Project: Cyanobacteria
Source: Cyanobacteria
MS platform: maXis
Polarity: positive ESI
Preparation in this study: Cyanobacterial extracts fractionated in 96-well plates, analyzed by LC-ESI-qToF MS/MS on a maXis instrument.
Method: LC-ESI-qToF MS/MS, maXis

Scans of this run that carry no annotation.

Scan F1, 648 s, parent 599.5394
m/z (Th) | RelativeIntensity
122.0942 | 25
129.9873 | 25
158.9670 | 44
226.9523 | 161
227.9596 | 41
228.9584 | 26
243.9430 | 39
252.8794 | 25
294.9362 | 51
321.2382 | 246
322.2445 | 77
346.7795 | 25
347.7867 | 36
362.9274 | 136
393.8875 | 31
395.3543 | 26
430.9177 | 58
437.3185 | 25
446.9519 | 26
453.7518 | 25
488.7736 | 30
513.9977 | 26
532.4067 | 28
536.9904 | 27
544.9894 | 27
556.8545 | 33
565.8561 | 30
571.9227 | 29
588.4323 | 26
595.8662 | 27
596.3801 | 66
596.6227 | 44
597.3246 | 40
597.3811 | 45
597.6364 | 27
599.5370 | 999

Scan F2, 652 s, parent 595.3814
m/z (Th) | RelativeIntensity
168.8901 | 113
184.9763 | 94
200.0986 | 136
217.0888 | 129
226.9543 | 401
231.2059 | 110
249.2207 | 212
252.8723 | 176
260.1183 | 118
267.2294 | 215
294.9307 | 94
299.2495 | 115
319.2240 | 100
321.2392 | 530
332.9992 | 113
349.7922 | 100
362.9241 | 155
363.3207 | 102
388.8602 | 97
401.9232 | 155
430.9109 | 121
448.3336 | 121
456.8465 | 212
457.8454 | 105
458.9392 | 107
510.2736 | 100
513.5157 | 113
525.2795 | 703
526.2913 | 107
545.5152 | 100
553.0950 | 126
553.4180 | 110
563.3411 | 123
592.4965 | 257
593.3170 | 121
595.3796 | 999

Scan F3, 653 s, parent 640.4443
m/z (Th) | RelativeIntensity
132.9907 | 69
226.9544 | 59
227.9569 | 75
242.9279 | 80
253.8808 | 66
282.3230 | 64
283.2712 | 90
283.9337 | 85
294.9443 | 80
300.9941 | 64
343.2975 | 74
362.9224 | 99
363.2523 | 64
367.2614 | 96
371.1660 | 87
381.3147 | 61
428.2107 | 77
430.9184 | 87
505.8862 | 71
507.1403 | 75
511.2811 | 63
585.5928 | 71
602.8051 | 63
603.4698 | 64
605.7503 | 67
618.9787 | 72
630.4246 | 69
637.3572 | 96
637.4222 | 120
637.9526 | 88
638.2983 | 80
638.3365 | 61
638.3542 | 83
638.5509 | 79
638.6163 | 72
640.4384 | 999

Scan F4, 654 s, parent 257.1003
m/z (Th) | RelativeIntensity
173.1061 | 61
187.0637 | 101
211.7962 | 67
215.8823 | 61
232.0558 | 67
239.1521 | 130
255.1288 | 67
255.1810 | 89
257.1003 | 999

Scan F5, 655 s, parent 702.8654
m/z (Th) | RelativeIntensity
92.9151 | 88
122.0941 | 117
158.9653 | 138
226.9502 | 822
227.9547 | 177
263.1213 | 103
265.9569 | 109
283.1893 | 113
294.9361 | 113
320.8862 | 99
337.9306 | 97
352.8057 | 99
362.9230 | 325
373.3387 | 132
383.2520 | 119
430.9142 | 999
432.9095 | 127
439.7816 | 105
456.8474 | 148
469.9269 | 92
494.2031 | 92
498.9059 | 405
500.9600 | 95
563.8315 | 140
565.4868 | 92
566.8829 | 181
567.8985 | 92
618.5624 | 86
619.5621 | 95
630.5767 | 101
670.4568 | 99
698.5051 | 105
699.3804 | 140
700.4579 | 90
700.5895 | 88
700.8319 | 97

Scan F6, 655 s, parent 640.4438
m/z (Th) | RelativeIntensity
106.9466 | 160
134.9994 | 135
158.9658 | 355
159.9711 | 167
200.9438 | 131
226.9500 | 259
255.2331 | 156
269.9608 | 156
283.2557 | 153
284.8160 | 181
298.1415 | 135
300.9902 | 139
303.1833 | 181
304.2447 | 142
306.1778 | 128
311.2915 | 146
358.1528 | 131
367.0740 | 128
371.2803 | 128
439.1516 | 146
445.2871 | 171
503.3817 | 142
504.8448 | 149
511.5728 | 139
553.2884 | 131
565.3921 | 128
569.3240 | 171
573.3290 | 174
604.6429 | 153
618.0076 | 181
637.3367 | 188
640.4394 | 999

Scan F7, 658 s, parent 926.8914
m/z (Th) | RelativeIntensity
152.0790 | 97
158.9660 | 133
226.9508 | 388
227.2003 | 120
254.0743 | 72
264.9327 | 95
267.0392 | 110
294.9341 | 74
320.8564 | 124
362.9292 | 131
388.8453 | 83
413.2012 | 84
418.8722 | 74
423.1559 | 79
430.9114 | 142
431.1522 | 74
435.9759 | 83
494.5667 | 999
495.5702 | 383
495.7050 | 77
496.5645 | 205
498.8975 | 77
511.5602 | 74
515.8003 | 74
542.3774 | 81
566.8774 | 84
651.8412 | 88
656.1878 | 86
695.8892 | 74
696.6559 | 75
789.7755 | 74
792.4008 | 81
809.8634 | 84
922.0193 | 135
923.0338 | 153
924.0353 | 135

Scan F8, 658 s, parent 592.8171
m/z (Th) | RelativeIntensity
141.0883 | 330
143.1144 | 537
158.9649 | 694
184.8870 | 694
232.1347 | 396
249.2205 | 892
252.8743 | 999
265.9801 | 446
267.2295 | 528
268.2390 | 694
296.3269 | 347
321.8608 | 429
371.1544 | 413
388.9504 | 339
389.8576 | 347
391.8171 | 347
391.8998 | 388
392.4792 | 363
421.2421 | 355
455.3096 | 330
456.8527 | 380
459.8692 | 454
491.0456 | 380
523.4128 | 347
524.8398 | 339
525.2859 | 586
526.2925 | 339
528.7537 | 454
545.5167 | 363
546.5384 | 561
547.2886 | 330
550.5984 | 363
584.3846 | 339
589.3569 | 380
590.4182 | 603
590.5081 | 520

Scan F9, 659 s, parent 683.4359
m/z (Th) | RelativeIntensity
184.8922 | 77
192.0669 | 89
203.0001 | 95
226.9472 | 75
271.9822 | 77
296.0558 | 73
308.1836 | 75
360.8737 | 73
368.6964 | 73
371.1616 | 73
401.2287 | 73
401.7910 | 77
437.0979 | 93
441.3003 | 63
442.8672 | 73
450.2355 | 89
455.3344 | 85
479.9939 | 71
481.8794 | 71
507.2651 | 83
514.6566 | 75
533.0589 | 83
533.7621 | 81
564.5644 | 81
605.2646 | 81
613.3283 | 65
615.5759 | 97
640.6590 | 71
641.4854 | 73
658.4116 | 73
663.4565 | 71
681.4257 | 83
681.5573 | 83
683.4318 | 999

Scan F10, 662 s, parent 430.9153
m/z (Th) | RelativeIntensity
117.0884 | 25
135.0479 | 24
149.0178 | 81
158.9628 | 146
159.9653 | 48
160.9265 | 29
166.1515 | 20
184.8879 | 22
190.9046 | 22
224.9734 | 21
226.9517 | 999
227.9530 | 27
228.9501 | 26
242.1835 | 22
250.8797 | 23
251.8769 | 20
265.9535 | 20
289.0993 | 24
291.1551 | 26
294.9395 | 48
295.1864 | 20
296.9809 | 22
311.3007 | 21
317.9408 | 24
321.2319 | 21
361.1494 | 27
362.9384 | 48
362.9747 | 21
397.7357 | 24
428.1932 | 24
428.2253 | 30
428.2949 | 25
428.3521 | 29
429.1638 | 39
429.2696 | 35
429.3137 | 151

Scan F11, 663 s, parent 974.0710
m/z (Th) | RelativeIntensity
158.9627 | 90
175.9664 | 94
200.9465 | 82
226.9491 | 471
254.0737 | 90
265.9676 | 94
276.9409 | 94
294.9458 | 144
333.1473 | 88
359.8835 | 92
362.9280 | 281
430.9124 | 201
432.8637 | 100
441.2935 | 126
461.0468 | 106
471.8959 | 84
493.3271 | 84
494.5628 | 999
495.1013 | 90
495.2740 | 84
495.5666 | 345
498.5882 | 92
535.2433 | 98
541.3106 | 98
559.4777 | 84
566.8903 | 165
609.2367 | 96
633.4400 | 92
701.3953 | 100
702.8566 | 106
731.4056 | 84
748.7363 | 84
770.8423 | 156
785.9358 | 102
838.8428 | 118
906.8278 | 94

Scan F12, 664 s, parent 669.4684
m/z (Th) | RelativeIntensity
122.0897 | 140
158.9652 | 588
179.9756 | 158
226.9519 | 272
227.9536 | 158
228.1249 | 184
265.9604 | 257
283.2630 | 283
294.9358 | 235
295.1490 | 143
320.8827 | 165
321.2286 | 173
326.9216 | 158
331.8955 | 176
362.9287 | 569
397.0854 | 151
397.7638 | 147
400.8221 | 220
430.9095 | 254
494.5837 | 151
498.9060 | 191
531.8647 | 173
550.2333 | 151
595.3755 | 143
598.8868 | 147
600.5389 | 165
603.4711 | 195
634.3575 | 143
641.4349 | 173
666.4175 | 154
666.4792 | 173
666.7104 | 147
667.0034 | 257
667.4013 | 893
667.6409 | 162
669.4647 | 999

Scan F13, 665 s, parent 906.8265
m/z (Th) | RelativeIntensity
131.0833 | 96
158.9645 | 237
186.0469 | 105
191.0754 | 105
217.0827 | 84
226.9511 | 999
226.9867 | 135
227.9567 | 185
245.1133 | 105
268.9659 | 86
294.9352 | 141
337.1849 | 88
362.9240 | 177
430.9122 | 346
469.9402 | 92
480.5592 | 92
497.6650 | 96
498.8961 | 149
507.3147 | 90
518.2254 | 86
535.2809 | 94
549.2911 | 100
556.2631 | 88
559.2902 | 86
566.8839 | 86
634.8745 | 133
634.9456 | 135
702.7726 | 90
702.9113 | 123
771.8564 | 100
837.8357 | 88
838.7115 | 97
903.4299 | 501
903.5738 | 322
904.4229 | 408
904.5611 | 153

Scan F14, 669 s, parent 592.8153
m/z (Th) | RelativeIntensity
51.9995 | 55
125.1346 | 68
158.9635 | 52
159.9638 | 52
173.0694 | 60
183.0810 | 54
184.8869 | 67
211.1653 | 49
229.1564 | 53
230.0984 | 54
249.2187 | 88
253.8780 | 50
260.9438 | 49
266.1943 | 63
283.1161 | 62
320.8605 | 97
321.3860 | 64
324.3578 | 54
355.8219 | 55
385.1516 | 53
388.8504 | 83
441.2177 | 107
442.2158 | 128
456.8325 | 62
497.2806 | 999
498.2817 | 356
522.9393 | 52
524.8318 | 55
525.2966 | 104
539.3087 | 52
540.8442 | 56
553.3408 | 155
554.3459 | 68
556.2542 | 56
589.4066 | 77
590.6848 | 55

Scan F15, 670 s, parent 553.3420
m/z (Th) | RelativeIntensity
441.2151 | 36
497.2808 | 999
498.2835 | 297
499.2887 | 72
550.6254 | 30
551.3568 | 120
553.3489 | 37

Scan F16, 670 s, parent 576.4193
m/z (Th) | RelativeIntensity
195.1191 | 110
226.9489 | 85
251.0526 | 234
252.8770 | 81
256.2610 | 94
284.2981 | 85
304.9786 | 112
307.1128 | 392
308.1124 | 145
308.8802 | 145
309.1217 | 125
334.9456 | 107
341.1627 | 114
361.8736 | 110
363.1737 | 513
364.1725 | 315
371.1678 | 85
374.8913 | 90
376.0444 | 103
407.2000 | 105
421.3245 | 99
437.2783 | 88
441.1197 | 85
441.2995 | 88
458.7525 | 92
469.3246 | 90
475.3004 | 808
476.3039 | 366
493.4308 | 101
507.1278 | 136
520.3533 | 999
521.3568 | 147
533.9202 | 88
569.3240 | 116
573.3771 | 94
574.3897 | 90

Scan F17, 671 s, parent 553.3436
m/z (Th) | RelativeIntensity
122.0571 | 33
199.1035 | 33
215.0878 | 50
216.9174 | 64
242.9220 | 36
254.2829 | 83
256.2618 | 36
298.3553 | 36
333.9699 | 40
352.8939 | 40
355.1881 | 33
362.9288 | 47
418.7830 | 38
426.1584 | 33
441.2189 | 49
442.1984 | 33
464.5261 | 59
485.2987 | 45
493.5453 | 49
497.2783 | 534
497.3329 | 64
498.2785 | 296
516.5197 | 33
516.9675 | 43
517.8367 | 33
519.7996 | 35
549.8146 | 36
550.5359 | 52
550.6329 | 178
551.1641 | 36
551.2737 | 47
551.3546 | 999
551.4515 | 34
551.6331 | 140
551.6852 | 38
551.8251 | 113

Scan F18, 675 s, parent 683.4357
m/z (Th) | RelativeIntensity
148.0634 | 68
149.0523 | 58
158.9716 | 79
197.9758 | 68
207.0267 | 80
225.0454 | 79
226.9504 | 65
236.9901 | 65
243.9369 | 61
283.2096 | 71
309.8947 | 59
320.8595 | 64
339.2896 | 67
341.0156 | 67
343.0023 | 70
360.0237 | 59
400.9858 | 87
420.8783 | 65
424.2125 | 68
465.2278 | 61
515.8857 | 68
537.2028 | 65
539.1882 | 65
542.0572 | 74
593.2268 | 106
593.2728 | 77
595.2192 | 61
613.3385 | 76
621.2283 | 100
622.2334 | 59
653.2379 | 93
680.4027 | 59
680.5024 | 65
681.3784 | 80
681.4321 | 62
683.4324 | 999

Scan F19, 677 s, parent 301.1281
m/z (Th) | RelativeIntensity
135.1293 | 59
165.0116 | 50
175.1496 | 55
177.1120 | 56
184.8881 | 189
185.8878 | 59
189.1740 | 53
217.8933 | 94
243.1392 | 69
257.1675 | 55
263.1220 | 76
270.9500 | 69
273.1494 | 58
283.1772 | 56
298.9230 | 79
299.1088 | 62
299.1486 | 55
299.1917 | 69
299.2184 | 62
301.1284 | 999

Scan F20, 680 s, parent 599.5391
m/z (Th) | RelativeIntensity
123.9462 | 35
126.9645 | 34
158.9652 | 82
165.0913 | 43
226.9515 | 408
231.1106 | 36
265.9537 | 34
291.1961 | 39
294.9359 | 104
309.1907 | 34
321.2396 | 229
322.2486 | 38
339.2062 | 34
340.3570 | 44
362.9257 | 231
363.9274 | 44
371.1654 | 34
393.9230 | 34
416.2647 | 34
430.9157 | 155
431.9163 | 43
435.1736 | 40
489.7711 | 34
492.5499 | 60
531.4335 | 34
536.6122 | 36
552.3924 | 37
595.3763 | 37
596.3798 | 191
596.6342 | 110
597.3301 | 49
597.3725 | 75
597.4532 | 54
597.5985 | 42
597.6325 | 45
599.5356 | 999

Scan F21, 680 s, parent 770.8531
m/z (Th) | RelativeIntensity
134.0968 | 81
158.9634 | 277
176.9897 | 69
195.0268 | 77
197.9757 | 72
201.2345 | 69
226.9511 | 999
227.9464 | 222
228.9566 | 115
252.8732 | 95
265.9651 | 277
273.1224 | 85
289.1958 | 85
294.9387 | 92
305.1688 | 81
362.9218 | 243
363.9364 | 153
375.2023 | 104
376.1744 | 97
385.9139 | 72
430.9088 | 284
431.9247 | 113
498.8997 | 356
520.0072 | 70
536.7597 | 70
539.2294 | 95
554.3447 | 83
566.8906 | 136
567.9459 | 81
634.8759 | 250
636.9116 | 76
694.5028 | 93
701.3697 | 74
702.8738 | 92
761.7653 | 81
768.1450 | 76

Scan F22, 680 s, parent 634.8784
m/z (Th) | RelativeIntensity
117.1553 | 95
129.9827 | 87
158.9641 | 311
177.1036 | 96
197.9785 | 91
216.0692 | 82
226.9512 | 589
227.9476 | 82
247.1990 | 100
247.8973 | 95
252.8762 | 89
261.8187 | 91
265.9626 | 113
294.3222 | 96
294.9397 | 124
333.9473 | 133
353.1947 | 82
362.9261 | 999
363.9242 | 133
375.2524 | 109
428.8652 | 91
430.9122 | 865
431.9172 | 111
435.1611 | 83
469.9156 | 87
496.9324 | 91
497.2563 | 106
498.8988 | 184
499.9018 | 106
534.8387 | 82
569.3046 | 159
570.3578 | 82
573.3086 | 93
631.2857 | 85
632.3741 | 85
632.5267 | 82

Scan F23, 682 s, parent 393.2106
m/z (Th) | RelativeIntensity
126.0668 | 58
158.9724 | 70
184.8853 | 77
185.1603 | 58
189.0888 | 52
200.8875 | 54
226.9558 | 58
265.9603 | 61
326.2097 | 58
347.3136 | 52
352.8583 | 51
355.9493 | 55
390.9348 | 54
391.1857 | 36
391.2162 | 102
391.2850 | 50
393.2086 | 999

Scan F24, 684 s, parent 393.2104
m/z (Th) | RelativeIntensity
158.9636 | 150
189.0886 | 66
200.1940 | 92
223.0908 | 101
226.9560 | 139
323.0645 | 79
325.1606 | 92
390.2382 | 114
391.1804 | 73
391.2886 | 73
393.2084 | 999

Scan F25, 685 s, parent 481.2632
m/z (Th) | RelativeIntensity
226.9485 | 52
228.2634 | 54
232.1284 | 57
235.0638 | 71
243.2940 | 70
247.2086 | 55
256.2964 | 51
271.3198 | 58
310.2802 | 55
311.1889 | 70
315.1688 | 58
341.1949 | 57
354.2467 | 65
375.1910 | 55
395.1290 | 57
411.1201 | 52
411.2411 | 79
413.2818 | 70
438.4707 | 134
441.1479 | 67
441.2934 | 237
442.2935 | 77
443.2363 | 51
449.0669 | 62
454.2822 | 71
478.2648 | 57
479.1531 | 83
479.2490 | 95
479.3681 | 35
481.2631 | 999

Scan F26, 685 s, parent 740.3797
m/z (Th) | RelativeIntensity
158.9635 | 37
197.9662 | 33
226.9488 | 92
330.2337 | 33
362.9239 | 40
430.9145 | 46
459.2178 | 48
459.2438 | 65
460.2136 | 53
469.9224 | 32
473.2265 | 33
474.2361 | 33
486.2282 | 48
498.8993 | 36
515.2371 | 51
519.2301 | 31
532.2369 | 36
545.2592 | 34
558.0155 | 32
559.1491 | 34
559.2728 | 785
560.2731 | 454
560.3969 | 37
561.2712 | 105
562.2880 | 33
587.2643 | 110
588.2654 | 123
605.9214 | 43
619.2909 | 999
620.1392 | 48
620.2911 | 491
620.5490 | 46
621.2968 | 170
622.2969 | 34
737.4937 | 73
738.4871 | 42

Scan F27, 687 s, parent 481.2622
m/z (Th) | RelativeIntensity
158.9662 | 91
208.8725 | 102
242.2864 | 89
242.9219 | 110
256.2644 | 67
274.0908 | 97
282.1828 | 76
308.9219 | 82
315.1657 | 80
320.8513 | 97
397.1537 | 97
437.2154 | 82
438.4616 | 71
439.2527 | 115
439.4738 | 106
441.3023 | 134
441.9012 | 89
442.2151 | 84
446.2967 | 91
453.3966 | 80
463.4958 | 76
478.2394 | 87
478.2781 | 89
478.4048 | 89
481.2644 | 999

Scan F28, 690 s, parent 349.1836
m/z (Th) | RelativeIntensity
156.9026 | 95
177.0429 | 84
347.1596 | 106
347.2186 | 51
347.2470 | 68
349.1836 | 999

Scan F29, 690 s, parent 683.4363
m/z (Th) | RelativeIntensity
158.9616 | 157
160.9697 | 108
204.0891 | 120
226.9472 | 332
252.8955 | 90
253.0696 | 79
258.2726 | 80
264.1266 | 77
264.1524 | 92
265.9684 | 98
277.1799 | 102
300.0694 | 100
335.2838 | 90
352.2419 | 82
359.2464 | 84
388.9149 | 106
397.2009 | 94
415.2749 | 79
435.2161 | 77
447.9500 | 79
465.2237 | 80
477.9081 | 79
494.5634 | 100
549.1747 | 79
584.1295 | 114
594.3956 | 77
613.3290 | 277
614.3427 | 102
638.5557 | 79
662.4425 | 96
664.4880 | 79
679.4543 | 88
680.4159 | 77
681.4895 | 126
681.6090 | 79
683.4310 | 999

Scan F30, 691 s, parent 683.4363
m/z (Th) | RelativeIntensity
134.1038 | 86
158.9649 | 156
214.1632 | 75
247.2055 | 89
263.1215 | 63
294.9408 | 67
341.0258 | 81
343.0171 | 81
344.1349 | 65
354.3554 | 82
371.1695 | 70
388.8481 | 75
391.9271 | 67
430.9081 | 84
481.8798 | 69
495.5717 | 72
500.4439 | 65
507.1580 | 72
515.2712 | 72
520.5887 | 63
535.1383 | 87
550.8176 | 69
575.4506 | 81
594.9245 | 94
597.3201 | 65
607.3969 | 65
613.3459 | 165
636.9774 | 72
652.1609 | 87
662.5448 | 79
679.7914 | 74
681.2607 | 67
681.3668 | 111
681.4227 | 125
681.6262 | 75
683.4309 | 999

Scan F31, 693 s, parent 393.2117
m/z (Th) | RelativeIntensity
132.9836 | 54
149.8340 | 48
173.0718 | 54
186.8865 | 49
195.1129 | 59
213.9388 | 45
226.9552 | 88
233.1178 | 57
251.0092 | 49
257.1764 | 46
284.2889 | 43
293.1181 | 73
317.2104 | 43
325.0853 | 46
325.2720 | 45
326.3461 | 48
390.1950 | 52
390.3652 | 78
391.1988 | 57
391.2533 | 49
391.3257 | 44
391.3731 | 126
393.2079 | 999

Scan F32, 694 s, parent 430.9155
m/z (Th) | RelativeIntensity
129.9870 | 77
158.9628 | 256
158.9932 | 70
159.9709 | 74
184.8919 | 115
226.9505 | 999
226.9977 | 67
227.9489 | 152
260.1143 | 59
261.0877 | 87
309.1482 | 59
311.2942 | 75
362.9244 | 59
374.2655 | 62
388.8668 | 82
390.3629 | 59
395.2428 | 85
411.2885 | 80
415.2657 | 57
428.2753 | 70
428.3166 | 43
429.1884 | 46
429.3197 | 242
429.3880 | 70

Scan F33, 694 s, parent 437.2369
m/z (Th) | RelativeIntensity
184.8805 | 61
185.8864 | 62
226.9477 | 64
287.1513 | 78
319.1412 | 68
320.8668 | 57
349.1806 | 48
371.1654 | 98
372.1660 | 80
378.3114 | 62
390.2455 | 55
406.2106 | 67
434.3078 | 80
435.2031 | 138
435.2642 | 57
435.3721 | 81
437.2354 | 999

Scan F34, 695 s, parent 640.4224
m/z (Th) | RelativeIntensity
122.0974 | 549
158.9604 | 537
171.1394 | 587
197.9781 | 562
200.9506 | 475
203.0622 | 624
218.0774 | 599
226.9477 | 999
254.2798 | 437
271.1440 | 562
283.2599 | 437
286.8142 | 637
300.9587 | 462
301.0796 | 674
302.8572 | 475
311.2920 | 475
336.8992 | 437
362.9365 | 500
384.9677 | 487
430.9214 | 874
431.9171 | 387
464.5101 | 450
532.4195 | 525
533.0534 | 599
559.3643 | 525
569.3312 | 599
591.2782 | 475
606.4001 | 500
636.5740 | 699
636.7397 | 512
637.3990 | 525
637.4886 | 500
637.7848 | 575
638.3511 | 475
638.4384 | 512
638.6000 | 400

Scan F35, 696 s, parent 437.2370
m/z (Th) | RelativeIntensity
184.8829 | 51
252.8771 | 72
279.1646 | 55
304.8871 | 64
304.9740 | 71
320.8555 | 98
371.1736 | 54
372.1671 | 63
394.4034 | 46
434.1444 | 55
434.2899 | 107
435.2401 | 52
435.2790 | 78
435.3765 | 141
437.2349 | 999

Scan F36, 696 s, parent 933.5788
m/z (Th) | RelativeIntensity
137.0164 | 98
156.9946 | 159
158.9632 | 114
165.0810 | 103
193.0832 | 110
216.9213 | 159
218.9191 | 96
226.9512 | 999
294.9370 | 103
320.8591 | 94
337.1590 | 89
353.0374 | 125
362.9287 | 127
363.9386 | 96
388.8449 | 179
389.8530 | 116
401.9384 | 98
426.7615 | 110
430.9153 | 179
435.1859 | 96
440.8632 | 89
441.3021 | 101
448.2738 | 96
455.3427 | 105
498.9109 | 94
513.7177 | 118
550.2534 | 143
566.8907 | 105
577.5621 | 103
634.8570 | 105
634.8958 | 121
637.2751 | 96
643.4879 | 92
653.1868 | 105
795.8205 | 105
933.5824 | 112

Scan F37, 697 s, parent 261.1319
m/z (Th) | RelativeIntensity
131.0811 | 42
142.9239 | 34
183.0244 | 29
187.0527 | 34
259.0799 | 83
259.1135 | 58
259.2041 | 27
261.1310 | 999

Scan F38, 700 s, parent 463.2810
m/z (Th) | RelativeIntensity
111.0418 | 61
133.0846 | 68
158.9628 | 244
215.0873 | 81
226.9529 | 708
227.9631 | 52
256.9626 | 86
263.8643 | 58
271.1066 | 65
325.0606 | 66
326.8709 | 75
328.8749 | 71
353.2807 | 101
362.9321 | 126
375.1676 | 73
377.1903 | 71
392.8848 | 60
393.2051 | 183
394.1442 | 73
398.2324 | 70
416.1916 | 58
417.8416 | 73
417.9881 | 93
419.3210 | 52
420.7841 | 58
460.2698 | 58
460.3246 | 60
461.1832 | 155
461.2438 | 133
461.3848 | 91
461.4832 | 58
463.2800 | 999

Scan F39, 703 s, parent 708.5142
m/z (Th) | RelativeIntensity
129.9870 | 81
147.0815 | 77
153.0495 | 62
158.9636 | 65
226.9544 | 310
268.9737 | 65
374.9048 | 74
383.1446 | 78
439.2025 | 180
440.2124 | 109
461.0079 | 94
464.2742 | 62
472.9008 | 68
494.5518 | 68
495.1673 | 68
495.2643 | 838
496.2701 | 344
497.2698 | 81
526.3703 | 62
551.3248 | 381
552.3289 | 125
553.3167 | 110
584.5752 | 70
607.3866 | 293
608.3901 | 202
608.4357 | 67
619.5463 | 77
639.4128 | 86
640.4127 | 83
643.4365 | 86
663.4504 | 905
663.8245 | 65
664.4588 | 410
665.4590 | 168
706.4008 | 112
708.5094 | 999

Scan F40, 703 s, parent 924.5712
m/z (Th) | RelativeIntensity
158.9625 | 138
174.9373 | 106
215.0986 | 106
226.9493 | 471
257.1055 | 173
265.9597 | 225
362.9301 | 333
375.2338 | 102
390.2534 | 145
414.2605 | 145
494.5597 | 238
495.5724 | 141
499.2465 | 158
515.2328 | 192
516.2371 | 233
521.2561 | 141
537.2268 | 999
538.2220 | 307
539.2271 | 160
559.2120 | 182
571.2312 | 121
588.2356 | 104
591.2781 | 106
613.2369 | 443
614.2411 | 331
645.2644 | 383
646.2685 | 309
651.8867 | 153
683.2812 | 108
799.5540 | 134
800.5618 | 143
903.2435 | 108
906.8384 | 149
922.0190 | 402
922.9960 | 270
924.5657 | 491
